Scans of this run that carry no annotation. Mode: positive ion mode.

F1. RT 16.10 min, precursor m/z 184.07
LARGE [over 25%]: 86.0973, 125.0007. MEDIUM [5 to 25%]: 60.0819.

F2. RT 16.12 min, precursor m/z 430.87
LARGE [over 25%]: 234.9179, 136.9407. MEDIUM [5 to 25%]: 332.8947, 176.8763, 178.8741.

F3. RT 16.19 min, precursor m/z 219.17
LARGE [over 25%]: 136.9407.

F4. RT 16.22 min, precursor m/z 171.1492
LARGE [over 25%]: 171.1498, 89.0719, 72.0454. MEDIUM [5 to 25%]: 83.0864.

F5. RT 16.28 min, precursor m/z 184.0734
LARGE [over 25%]: 184.0740, 86.0973. MEDIUM [5 to 25%]: 125.0004, 60.0819.

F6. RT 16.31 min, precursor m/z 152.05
LARGE [over 25%]: 152.0479. MEDIUM [5 to 25%]: 59.0741, 58.0662. SMALL [up to 5%]: 105.0333, 59.9429.

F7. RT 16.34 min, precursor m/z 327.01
LARGE [over 25%]: 98.9850, 174.9928. MEDIUM [5 to 25%]: 250.9999.

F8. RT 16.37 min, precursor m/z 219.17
LARGE [over 25%]: 136.9406. MEDIUM [5 to 25%]: 205.1594, 73.0952.

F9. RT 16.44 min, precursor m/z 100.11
LARGE [over 25%]: 59.0615, 83.0866, 55.0555. MEDIUM [5 to 25%]: 100.1128, 60.0455. SMALL [up to 5%]: 56.9659.

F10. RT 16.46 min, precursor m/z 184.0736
LARGE [over 25%]: 184.0741, 86.0974. MEDIUM [5 to 25%]: 125.0005, 60.0819.

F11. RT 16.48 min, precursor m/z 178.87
LARGE [over 25%]: 88.0226. MEDIUM [5 to 25%]: 66.9143.

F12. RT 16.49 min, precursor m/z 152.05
LARGE [over 25%]: 152.0479. MEDIUM [5 to 25%]: 59.0741, 58.0662. SMALL [up to 5%]: 89.0609, 134.0611, 65.9201.

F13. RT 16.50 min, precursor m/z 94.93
LARGE [over 25%]: 94.9305. MEDIUM [5 to 25%]: 68.0506, 67.0555.

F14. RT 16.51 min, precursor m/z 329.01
LARGE [over 25%]: 98.9851, 174.9926. MEDIUM [5 to 25%]: 176.9898. SMALL [up to 5%]: 252.9985.

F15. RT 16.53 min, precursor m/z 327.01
LARGE [over 25%]: 98.9850, 174.9927. MEDIUM [5 to 25%]: 251.0012.

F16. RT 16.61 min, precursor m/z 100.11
LARGE [over 25%]: 59.0615, 83.0865, 55.0554. MEDIUM [5 to 25%]: 100.1129. SMALL [up to 5%]: 56.9660, 60.0455.

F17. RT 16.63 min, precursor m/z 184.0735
LARGE [over 25%]: 184.0740, 86.0973. MEDIUM [5 to 25%]: 125.0004, 60.0819.

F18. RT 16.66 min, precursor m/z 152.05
LARGE [over 25%]: 152.0478. MEDIUM [5 to 25%]: 59.0740, 58.0662. SMALL [up to 5%]: 93.0460, 126.8275, 74.9047.

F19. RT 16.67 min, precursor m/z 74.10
LARGE [over 25%]: 74.0974. MEDIUM [5 to 25%]: 73.0850, 74.0611.

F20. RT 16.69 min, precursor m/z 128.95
LARGE [over 25%]: 62.9828, 55.0554, 104.0256, 83.0862, 80.9182, 78.0592.

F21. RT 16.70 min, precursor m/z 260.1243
LARGE [over 25%]: 242.1142, 260.1259, 212.1034, 197.0927. MEDIUM [5 to 25%]: 144.9274, 149.0235, 243.1185, 225.0874, 171.0094, 154.9822, 98.0803.

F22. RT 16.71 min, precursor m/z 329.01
LARGE [over 25%]: 98.9850, 174.9928. MEDIUM [5 to 25%]: 252.9981, 176.9896. SMALL [up to 5%]: 251.0020.

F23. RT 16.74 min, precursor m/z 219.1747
LARGE [over 25%]: 219.1752. MEDIUM [5 to 25%]: 144.9279. SMALL [up to 5%]: 203.1426, 212.8322.

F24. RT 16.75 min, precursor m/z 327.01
LARGE [over 25%]: 98.9850, 174.9930. MEDIUM [5 to 25%]: 251.0012.

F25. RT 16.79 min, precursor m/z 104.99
LARGE [over 25%]: 88.0767, 60.0818, 70.0661. MEDIUM [5 to 25%]: 58.0663.

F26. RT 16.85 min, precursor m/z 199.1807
LARGE [over 25%]: 74.0975, 199.1815, 100.0765, 111.1177. MEDIUM [5 to 25%]: 69.0709, 175.9866.

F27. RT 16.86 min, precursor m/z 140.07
LARGE [over 25%]: 140.0688, 74.0974, 116.9866, 134.9970, 98.9762. MEDIUM [5 to 25%]: 56.9658. SMALL [up to 5%]: 114.0896.

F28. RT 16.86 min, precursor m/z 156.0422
LARGE [over 25%]: 156.0427. MEDIUM [5 to 25%]: 74.0976, 130.0639. SMALL [up to 5%]: 110.0721, 85.0473.

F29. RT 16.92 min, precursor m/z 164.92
LARGE [over 25%]: 164.9202. MEDIUM [5 to 25%]: 142.0355, 119.0189. SMALL [up to 5%]: 62.9826, 160.0453, 78.8733, 69.0848.

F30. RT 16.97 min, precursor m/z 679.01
LARGE [over 25%]: 268.9995, 186.9961, 515.0099. MEDIUM [5 to 25%]: 433.0067, 104.9930, 351.0028.

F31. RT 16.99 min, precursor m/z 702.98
LARGE [over 25%]: 292.9603, 128.9540, 538.9703, 374.9635. MEDIUM [5 to 25%]: 620.9735, 456.9669, 702.9777, 268.9988. SMALL [up to 5%]: 186.9958.

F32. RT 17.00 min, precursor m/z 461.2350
LARGE [over 25%]: 379.2331. MEDIUM [5 to 25%]: 461.2378, 320.1593, 380.2337.

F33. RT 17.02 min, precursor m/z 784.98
LARGE [over 25%]: 292.9606, 128.9541. MEDIUM [5 to 25%]: 374.9639, 456.9669, 620.9738, 538.9697, 268.9991, 186.9959, 104.9931, 702.9717.

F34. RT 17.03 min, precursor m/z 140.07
LARGE [over 25%]: 140.0687, 74.0975. MEDIUM [5 to 25%]: 134.9971, 116.9866, 98.9763, 114.0898.

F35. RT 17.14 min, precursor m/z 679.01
LARGE [over 25%]: 268.9994, 186.9961, 515.0100. MEDIUM [5 to 25%]: 433.0064, 104.9930, 351.0023.

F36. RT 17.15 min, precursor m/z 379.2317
LARGE [over 25%]: 379.2331, 320.1592. SMALL [up to 5%]: 209.0907, 248.1384, 192.0640, 151.0849, 354.9985, 297.2547, 321.1606.

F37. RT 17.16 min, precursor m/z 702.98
LARGE [over 25%]: 292.9603, 128.9540, 538.9706, 374.9635. MEDIUM [5 to 25%]: 456.9673, 620.9734, 702.9778, 268.9991, 186.9959, 104.9930.

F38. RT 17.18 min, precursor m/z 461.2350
LARGE [over 25%]: 379.2329. MEDIUM [5 to 25%]: 320.1593, 461.2365, 380.2358.

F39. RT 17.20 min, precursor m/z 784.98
LARGE [over 25%]: 292.9604, 620.9735, 702.9766, 456.9674, 128.9541, 538.9702, 374.9635, 784.9815. MEDIUM [5 to 25%]: 268.9995, 186.9963.

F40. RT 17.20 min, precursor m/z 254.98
LARGE [over 25%]: 104.9931. MEDIUM [5 to 25%]: 90.9776, 186.9961, 172.9807.

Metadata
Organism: Nocardioides_sp
Instrument: Q Exactive
Preparation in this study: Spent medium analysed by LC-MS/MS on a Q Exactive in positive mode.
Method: Q Exactive, positive mode, LC-MS/MS
Treatment: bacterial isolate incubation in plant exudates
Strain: URHA0020
Material: spent medium
Project: Avena isolates exudates uptake
